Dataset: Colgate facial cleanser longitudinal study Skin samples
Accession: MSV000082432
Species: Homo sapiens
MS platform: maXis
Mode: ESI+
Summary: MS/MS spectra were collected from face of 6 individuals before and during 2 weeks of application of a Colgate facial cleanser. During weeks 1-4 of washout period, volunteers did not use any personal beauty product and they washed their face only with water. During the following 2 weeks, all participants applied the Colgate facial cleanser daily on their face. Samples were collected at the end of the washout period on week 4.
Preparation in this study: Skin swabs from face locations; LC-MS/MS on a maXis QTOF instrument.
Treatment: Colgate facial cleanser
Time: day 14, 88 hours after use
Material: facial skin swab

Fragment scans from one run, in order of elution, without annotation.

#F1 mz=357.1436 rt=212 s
strong (>30%): 357.1488
medium (5-30%): 116.0526 135.1154 137.0609 149.0954 160.0496 181.0530 185.0921 193.0923 195.0633 225.1098 236.1030 254.2115 256.2267 296.1353 299.1909 309.1692 317.1655 318.1344 337.1347 345.1419 355.1968

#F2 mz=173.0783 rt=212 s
strong (>30%): 173.0794
medium (5-30%): 101.0641 149.9496 150.0166 155.1041

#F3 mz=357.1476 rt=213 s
strong (>30%): 357.1529
medium (5-30%): 86.0937 178.0960 189.1107 219.0963 224.1019 231.0950 237.1655 251.0656 254.2082 260.1156 279.1647 295.1241 299.1500 311.1815 331.2299 334.1884 342.1906 355.2103 355.2805

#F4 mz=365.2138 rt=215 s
strong (>30%): 163.0952 209.0801 215.1245 216.1321 259.1465 290.0696 293.1797 347.2061
medium (5-30%): 98.0631 139.9813 173.1169 186.1210 197.1180 199.1661 225.1086 236.1308 240.1026 251.1298 251.2005 251.2345 255.1569 265.1352 266.1402 267.1459 339.2185 341.1741 349.1947 363.2285

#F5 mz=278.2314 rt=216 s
strong (>30%): 278.2325
medium (5-30%): 92.0556 109.0036 127.0157 163.1144 177.0958 201.1102 203.0254 211.0690 217.1126 233.1378 235.0522 259.1105 259.1561
weak (<5%): 107.0495 121.1019 175.1062

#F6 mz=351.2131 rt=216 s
strong (>30%): 351.2137
medium (5-30%): 101.0614 183.1056 196.1139 196.1420 201.1258 209.1373 209.1622 233.1746 251.1207 257.1496 263.1641 281.0179 287.0893 291.1163 309.1204 314.1748 315.1960 333.1840 348.1113 349.1586 349.1921
weak (<5%): 332.2199

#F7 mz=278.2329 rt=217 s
strong (>30%): 278.2331
medium (5-30%): 139.0511 186.1831 203.0191 230.2081 258.2178 263.1840
weak (<5%): 121.0400 127.0220 149.0273 197.1577 201.1079 228.0030 234.9905 241.1969 243.0651 260.2210 261.2325

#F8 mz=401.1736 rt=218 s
strong (>30%): 401.1766
medium (5-30%): 95.0842 127.0778 133.0998 139.0755 187.0727 187.1414 197.0931 213.1145 213.1345 218.1038 231.1017 240.1274 293.0731 316.0819 343.1648 343.1842 355.1937 369.1430 383.1533 384.1574 399.1976
weak (<5%): 165.0569 218.0732 227.9691 232.0815 250.1098 318.2085

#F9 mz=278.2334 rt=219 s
strong (>30%): 278.2312
medium (5-30%): 84.9578 109.0668 127.0104 135.0826 166.1116 186.1857 187.1879 203.0234 205.1274 217.1949
weak (<5%): 166.0884

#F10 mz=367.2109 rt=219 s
strong (>30%): 183.1088 365.2000 367.2065
medium (5-30%): 99.0410 123.0420 133.0886 171.1085 174.1000 177.1604 191.1028 202.1552 208.1052 230.1185 234.0906 237.1120 249.1019 250.1117 262.1215 291.1588 291.1879 299.1319 306.1856 349.1937
weak (<5%): 322.2304

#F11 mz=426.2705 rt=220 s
strong (>30%): 215.1303 327.2030 407.1514 409.2384
medium (5-30%): 150.0720 157.1351 167.1068 183.0600 185.1113 191.1050 200.1389 207.0168 216.1360 217.1574 228.1316 239.1228 251.0563 264.9417 268.0746 283.0822 307.1792 308.1236 319.2176 371.1698 391.2318 393.2442 408.2715 424.1627

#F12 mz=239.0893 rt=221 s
strong (>30%): 239.0881
medium (5-30%): 139.1132 158.9944 203.0611 214.9117 216.0230 222.1472 223.1703 233.0713
weak (<5%): 184.1124

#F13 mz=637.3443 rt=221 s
strong (>30%): 637.3413
medium (5-30%): 169.1039 174.1320 177.0926 177.1105 178.0741 195.0975 196.1040 201.1320 203.1075 225.0472 240.1342 240.1535 249.1454 251.1700 263.1678 273.1349 291.1880 305.1897 317.1440 317.1915 385.0998 394.3065 419.2414 463.2427 510.2285 513.2834 635.3902

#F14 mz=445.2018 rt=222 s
strong (>30%): 89.0614 445.2016
medium (5-30%): 87.0453 113.0559 117.0946 129.0562 133.0856 134.0869 146.0868 155.1068 177.1129 183.1048 191.0905 221.1371 251.1553 283.1824 287.0147 307.1435 385.2266 393.2553 426.2920
weak (<5%): 187.1512 230.1686 239.1457 253.1401 275.1210 279.1381 443.2259

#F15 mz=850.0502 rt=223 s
strong (>30%): 807.9989
medium (5-30%): 263.1628 563.9691 675.9805 809.0062 810.0061 850.0475
weak (<5%): 109.0657 171.1124 206.1291 229.9209 250.9267 253.9644 264.1676 268.0004 287.9914 309.1810 328.9796 340.9189 350.2149 378.2309 441.9901 451.9545 461.2497 523.9436 532.2599 563.3312 783.2409

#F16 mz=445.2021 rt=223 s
strong (>30%): 445.2015
medium (5-30%): 113.0609 181.1167 221.1444 247.1079 275.1042 419.2128 443.2215
weak (<5%): 89.0615 165.0901 167.1406 187.1479 239.1471 242.9858 271.2635 272.1827 284.1605 289.1475 293.1770 298.1622 306.1659 311.1940 315.0966 315.1603 319.0911 325.1805 341.1445 387.2060

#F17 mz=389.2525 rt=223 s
strong (>30%): 389.2534
medium (5-30%): 120.0817 135.0724 151.0781 159.0409 166.0636 181.0534 211.0726 229.1372 231.0873 234.0654 238.0915 253.0882 291.1018 301.0408 305.0793 306.0847 309.1150 321.1882 331.1989 339.1156 351.1255 353.2216 355.1656 357.1259 363.1918 387.2371 387.2997

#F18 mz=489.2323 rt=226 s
strong (>30%): 133.0863 489.2305
medium (5-30%): 87.0462 89.0591 131.0718 155.1031 164.1052 168.1107 177.1117 178.1137 178.1261 221.1374 227.1252 266.1733 283.1742 319.1391 397.2659 431.2267 456.2404 471.2213
weak (<5%): 103.0402 133.0619 218.1421 235.1118 314.1996 317.2000 413.2675 472.2507

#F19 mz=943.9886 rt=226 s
strong (>30%): 943.9888
medium (5-30%): 99.0397 145.0597 149.1012 166.0861 167.0802 175.1082 183.1035 197.0996 209.1322 221.0561 221.1118 227.0984 245.1504 280.0903 303.1597 309.1759 343.2216 344.1846 369.1978 457.2360 467.2909 576.3682 649.2664 686.3677 773.2270 812.7743 835.4032

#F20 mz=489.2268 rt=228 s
strong (>30%): 133.0876 489.2330
medium (5-30%): 117.0880 163.0770 183.1008 197.9470 199.0983 200.1399 210.0837 226.0732 237.1381 293.2060 323.1467 327.1967 375.2004 416.2133 431.2277 451.9962 471.3297 474.2218 487.2420 487.3208
weak (<5%): 89.0566 265.1721

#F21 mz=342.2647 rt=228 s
strong (>30%): 342.2634
medium (5-30%): 121.1022 133.0851 167.0694 171.1064 177.0966 223.0975 233.1231 250.1480 259.1703 299.1375 303.1515 307.1963 325.1284 325.2084 326.2325 326.3958
weak (<5%): 220.1685 240.2403 340.1593

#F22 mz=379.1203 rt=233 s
strong (>30%): 379.1209
medium (5-30%): 119.0498 127.0418 177.1213 195.1289 197.0637 211.1704 229.1485 236.0825 275.1242 277.0849 293.1526 305.1746 313.1016 327.2212 333.1488 343.2725 361.2189 362.2412
weak (<5%): 133.1029 179.1067

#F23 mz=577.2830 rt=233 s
strong (>30%): 133.0844 177.1127 221.1400 577.2762
medium (5-30%): 83.0481 87.0421 89.0596 117.0950 119.0905 134.0910 143.1034 162.0768 173.0808 178.1139 183.1110 234.1428 239.1472 254.1369 266.1834 277.1511 289.1632 302.1602 367.1484 400.1824 435.2240 519.2766 530.3270 575.2731

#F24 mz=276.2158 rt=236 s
strong (>30%): 276.2170
medium (5-30%): 139.0767 151.1430 273.0967
weak (<5%): 89.0574

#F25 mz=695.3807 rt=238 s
strong (>30%): 695.3846
medium (5-30%): 105.0690 109.0660 123.0796 195.0985
weak (<5%): 91.0515 99.0458 127.0717 133.0873 177.0973 179.0852 181.0497 181.0809 183.1022 221.1246 247.1418 276.1555 289.1823 337.2242 413.2450 419.2331 463.2768 472.7413 508.2816 530.3206 539.2619 611.3254 693.4110

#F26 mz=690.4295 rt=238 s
strong (>30%): 215.1277 303.1949 690.4338
medium (5-30%): 95.0350 95.0506 124.0468 137.0573 144.0650 161.0961 164.0506 173.1325 177.1110 191.0701 211.1434 216.0937 259.1467 273.1314 289.1675 291.1583 305.1902 307.1531 347.2011 348.1894 429.2214 597.3471 651.2486 673.3885 673.4298

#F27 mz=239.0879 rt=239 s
strong (>30%): 239.0869
medium (5-30%): 111.1119 163.0700 163.0926 165.0544 220.2189
weak (<5%): 191.9624

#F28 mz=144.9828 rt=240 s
strong (>30%): 121.9653 131.9675 144.9812
medium (5-30%): 83.0866

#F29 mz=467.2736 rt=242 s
strong (>30%): 97.0729 115.1124 133.0872 173.1343 211.1300 212.2016 219.1171 225.1129 251.1258 285.1862 385.1513 465.2575
medium (5-30%): 131.0503 147.1188 177.1071 187.0961 215.1196 221.1481 260.1019 265.1415 274.1518 295.1420 312.1780 329.1046 331.1805 333.1991 431.0580 465.0503

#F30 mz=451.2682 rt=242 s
strong (>30%): 449.2559 451.2697
medium (5-30%): 95.0457 121.0337 137.0595 189.1137 193.1168 199.1445 227.1399 251.0435 252.1237 275.2058 291.1608 293.2281 304.1748 311.1812 335.1873 339.1323 371.0515 433.2560 434.0247 434.2865 448.2823 449.1992
weak (<5%): 292.1590 353.1831 370.2943 396.2550

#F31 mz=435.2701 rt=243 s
strong (>30%): 435.2711
medium (5-30%): 121.0698 122.1042 133.0842 177.1069 203.1206 208.1452 227.0812 231.1298 236.1261 239.0344 245.1351 263.1531 303.1532 317.1981 328.2067 341.1294 343.2122 346.1398 348.9805 377.2264 380.3104 383.2455 393.2267 401.2252 419.2249 419.2504 433.2555

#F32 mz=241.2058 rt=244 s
strong (>30%): 93.0682 121.1042 123.1133 143.0707 164.0802 200.2051 205.1953 223.2153 223.2314 224.2135 241.2031
medium (5-30%): 167.1045 223.7978 224.2609

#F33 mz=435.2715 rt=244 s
strong (>30%): 435.2722
medium (5-30%): 111.0497 111.0764 133.0890 155.0737 167.1132 171.1161 177.1104 189.0517 189.1107 219.1155 223.0893 227.1228 243.1300 245.1483 246.1525 255.0917 332.1522 333.2058 350.1802 383.2071 391.2415 397.1440 401.2182 411.0516 416.2124 419.2714 433.2686

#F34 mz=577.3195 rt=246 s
strong (>30%): 177.1125 577.3206
medium (5-30%): 89.0606 117.0731 132.1052 133.0864 134.0872 159.1161 194.1308 221.1342 222.1577 223.1541 226.0785 261.1166 262.1014 267.1784 277.2110 281.1610 283.1783 305.1705 317.1984 327.2027 351.0981 485.2884 507.2643 529.3221 543.3716 569.3101

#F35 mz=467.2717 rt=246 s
strong (>30%): 97.0408 105.0720 159.1267 170.0458 287.2367 349.1923 441.6989 449.2670 465.2780
medium (5-30%): 133.0826 159.0539 167.1097 192.0999 195.0504 213.1504 217.1068 231.1338 250.1627 284.8275 285.0951 309.2162 328.2034 342.2328 381.0609 385.2161 386.2504 435.2296 465.1505

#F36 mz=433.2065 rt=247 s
strong (>30%): 433.2087
medium (5-30%): 97.1028 123.0789 124.0841 155.0716 160.1158 161.0972 181.0527 209.0885 213.1026 227.1268 243.1208 278.1780 285.1840 303.1749 309.1998 319.1484 333.1659 349.1308 359.2650 381.2240 398.2542 399.2375 413.2152 417.2671 430.3182 431.0617 431.2691

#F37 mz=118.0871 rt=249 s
strong (>30%): 118.0871
weak (<5%): 111.8490

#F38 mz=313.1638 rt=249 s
strong (>30%): 99.0832 212.2036 277.2181 313.1680
medium (5-30%): 93.0700 95.0836 97.0653 121.1035 161.1291 177.0477 193.1250 216.1939 237.1324 242.0336 249.2121 271.2611 275.2050 283.1018 295.2286 296.2277 311.2185 311.2510

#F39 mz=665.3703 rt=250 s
strong (>30%): 114.0633 133.0900 139.0542 161.0984 175.1037 177.1093 337.1010 338.2011 353.2275 475.1849 649.3159 650.4143 665.3776
medium (5-30%): 123.0759 151.0791 168.1108 177.0561 193.0874 193.1223 195.1365 198.1428 239.1596 264.1293 295.2268 321.0920 325.1733 419.2469 504.3068

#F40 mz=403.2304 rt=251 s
strong (>30%): 403.2364
medium (5-30%): 90.0651 151.1464 194.0517 201.0619 238.9923 240.9776 241.1556 245.1405 254.0812 271.1660 281.1730 293.2076 295.2255 298.2722 303.1602 321.0902 322.0850 339.0849 341.0595 366.2395 369.2311 380.1267 385.0807 387.2401 387.2751 388.2429 401.1651

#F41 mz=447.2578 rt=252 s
strong (>30%): 447.2525
medium (5-30%): 166.0812 209.1544 229.1581 233.0884 251.1235 261.1232 268.1578 293.9719 319.2029 366.1824 391.2448 429.2722 431.1480 445.2091 445.3360
weak (<5%): 167.0697 237.0825 245.1613 324.0800 335.9486 371.1781 389.2798 395.2154 399.1289 401.0981 431.2375 442.0379

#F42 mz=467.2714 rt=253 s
strong (>30%): 467.2687
medium (5-30%): 99.0449 101.0670 121.0365 133.0867 153.0962 157.1064 167.1122 177.1106 177.1240 178.1197 190.1222 208.1070 233.0692 248.1794 251.1025 254.0871 273.1342 290.1878 352.1829 387.2257 405.2369 407.2654 427.2259 449.2802 450.2583 465.2284 465.2836

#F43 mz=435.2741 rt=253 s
strong (>30%): 103.0335 117.0903 121.0331 121.0710 127.0753 143.1064 175.0956 193.0776 197.1183 201.1109 243.1554 245.1378 314.2253 317.1311 356.1744 374.2325 399.2299 401.2054 417.1566 418.2597 433.2343
medium (5-30%): 207.0992 219.0665 241.1460 321.1074 377.1562 415.2316 433.0685

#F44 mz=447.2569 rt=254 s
strong (>30%): 447.2553
medium (5-30%): 185.0971 403.0965
weak (<5%): 130.0862 161.0371 177.1067 177.1274 179.1057 251.1209 269.2501 279.1620 281.1033 294.2097 296.0602 305.1398 311.1301 331.1631 338.2135 349.1657 350.1886 365.1541 411.2367 412.3042 413.2561 429.1199 445.1589 445.2232 445.2840

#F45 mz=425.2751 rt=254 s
strong (>30%): 110.0682 143.1080 184.0752 241.1437 243.1559 265.1696 423.2412 425.2785
medium (5-30%): 101.0619 136.0738 144.1098 167.0671 209.1147 215.0902 253.1456 267.1918 275.2362 286.1183 305.2206 331.2151 354.2198 363.2073 371.2580 384.1779 402.3193 409.2617 422.9921

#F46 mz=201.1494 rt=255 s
strong (>30%): 158.9568 201.1498
medium (5-30%): 172.0932 185.0464

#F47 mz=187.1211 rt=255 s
strong (>30%): 187.1197
medium (5-30%): 163.1205

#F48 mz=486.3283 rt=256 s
strong (>30%): 143.1068 469.3036 486.3296
medium (5-30%): 124.0813 133.0914 141.1362 144.1142 163.1500 174.0522 177.1124 181.1274 183.1215 195.1338 239.0691 267.1535 269.0732 281.1887 303.0441 323.2491 342.1325 375.1970 433.1866 434.2729 450.2603 451.2807 468.2444 470.3069 475.0762

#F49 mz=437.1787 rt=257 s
strong (>30%): 175.1196 377.1568 417.2360 435.2520 435.2822 437.1821
medium (5-30%): 126.1016 133.0960 143.1053 159.1090 161.1297 165.0881 181.0434 183.0984 184.0749 197.1405 226.0776 227.1240 229.1300 235.1334 263.1629 293.1367 335.2074 337.1234 385.0043 403.2904 420.1977 420.2574

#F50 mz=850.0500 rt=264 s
strong (>30%): 808.0018
medium (5-30%): 348.9753 563.9613 583.9744 675.9783 808.9927 809.0299 850.0475
weak (<5%): 93.0681 165.0863 167.0693 215.1394 235.1537 246.9237 247.1342 369.9844 393.1718 411.9335 451.9685 452.9731 471.9579 480.9910 552.0269 558.2670 595.2086 676.9958 693.9928 694.9739

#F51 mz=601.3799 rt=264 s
strong (>30%): 89.0611 125.0865 133.0895 143.1075 166.0918 177.1143 200.1296 221.1485
medium (5-30%): 90.0625 107.0776 117.0908 130.0551 131.0675 155.0830 171.1143 195.0670 257.1436 265.1665 278.1816 279.2112 283.1704 291.0879 335.2274 371.2323 382.2130 536.0442 599.3133 601.3768
